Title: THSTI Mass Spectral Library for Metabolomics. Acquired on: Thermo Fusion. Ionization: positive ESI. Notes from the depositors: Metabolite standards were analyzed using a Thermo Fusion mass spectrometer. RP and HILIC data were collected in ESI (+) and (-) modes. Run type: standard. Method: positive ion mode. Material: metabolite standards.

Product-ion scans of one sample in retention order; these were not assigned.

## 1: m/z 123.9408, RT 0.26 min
Intense, > 30 % at m/z 83.0601; 80.0492; 82.0522; 96.0443.
Moderate, 5–30 % at m/z 57.0761.

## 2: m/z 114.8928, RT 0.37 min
Intense, > 30 % at m/z 72.0805; 96.0804; 79.0539; 97.0644; 74.0962; 69.0696.
Moderate, 5–30 % at m/z 91.0571.

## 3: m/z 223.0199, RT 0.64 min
Intense, > 30 % at m/z 98.9751; 116.9856; 99.9785.
Moderate, 5–30 % at m/z 134.9959; 140.0014; 117.9887; 158.0118; 159.0152; 141.0048.
Faint, ≤ 5 % at m/z 182.0739; 142.8582.

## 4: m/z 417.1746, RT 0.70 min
Intense, > 30 % at m/z 302.0982; 359.1193; 245.0768; 217.0821.
Moderate, 5–30 % at m/z 112.8956; 179.0560; 73.0359; 389.7693; 69.0860; 273.7662; 163.0600; 281.7653.
Faint, ≤ 5 % at m/z 70.8788; 222.8127; 409.2306; 72.0110.

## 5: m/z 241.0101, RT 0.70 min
Intense, > 30 % at m/z 98.9751; 116.9857.
Moderate, 5–30 % at m/z 177.0061; 134.9958; 158.0121; 140.0013; 142.0217; 67.9533; 186.9741; 71.0372; 145.9041; 116.1360; 71.9264.

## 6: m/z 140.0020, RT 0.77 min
Intense, > 30 % at m/z 110.0597.
Moderate, 5–30 % at m/z 123.0674; 82.9698; 96.0838; 107.1162; 133.0221; 115.9038.

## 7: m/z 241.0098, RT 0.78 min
Intense, > 30 % at m/z 98.9751; 116.9855.
Moderate, 5–30 % at m/z 177.0060; 134.9958; 140.0012; 158.0116; 123.9324; 131.1294; 75.0004.
Faint, ≤ 5 % at m/z 58.0592.

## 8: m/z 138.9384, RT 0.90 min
Intense, > 30 % at m/z 121.0393; 93.0446.
Moderate, 5–30 % at m/z 83.0600; 111.0548.

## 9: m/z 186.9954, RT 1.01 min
Intense, > 30 % at m/z 104.9921.
Moderate, 5–30 % at m/z 112.8955; 88.0213; 81.9691; 149.0516; 160.1780; 89.9203; 53.9472.

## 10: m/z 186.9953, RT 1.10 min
Intense, > 30 % at m/z 104.9920.
Moderate, 5–30 % at m/z 112.8954; 72.9199; 88.0215; 150.0591; 132.0809; 125.9725.

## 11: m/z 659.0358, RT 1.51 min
Intense, > 30 % at m/z 189.9870; 341.0109; 205.9609; 492.0350; 508.0069.
Moderate, 5–30 % at m/z 356.9845; 174.0129; 325.0366; 227.9424; 211.9686; 548.8204; 546.9581.
Faint, ≤ 5 % at m/z 296.6930; 189.7970; 430.4634; 245.7463; 86.0574.

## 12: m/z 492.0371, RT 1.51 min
Intense, > 30 % at m/z 189.9870; 341.0108.
Moderate, 5–30 % at m/z 174.0131; 325.0368; 492.0360.
Faint, ≤ 5 % at m/z 279.2191; 124.9687.
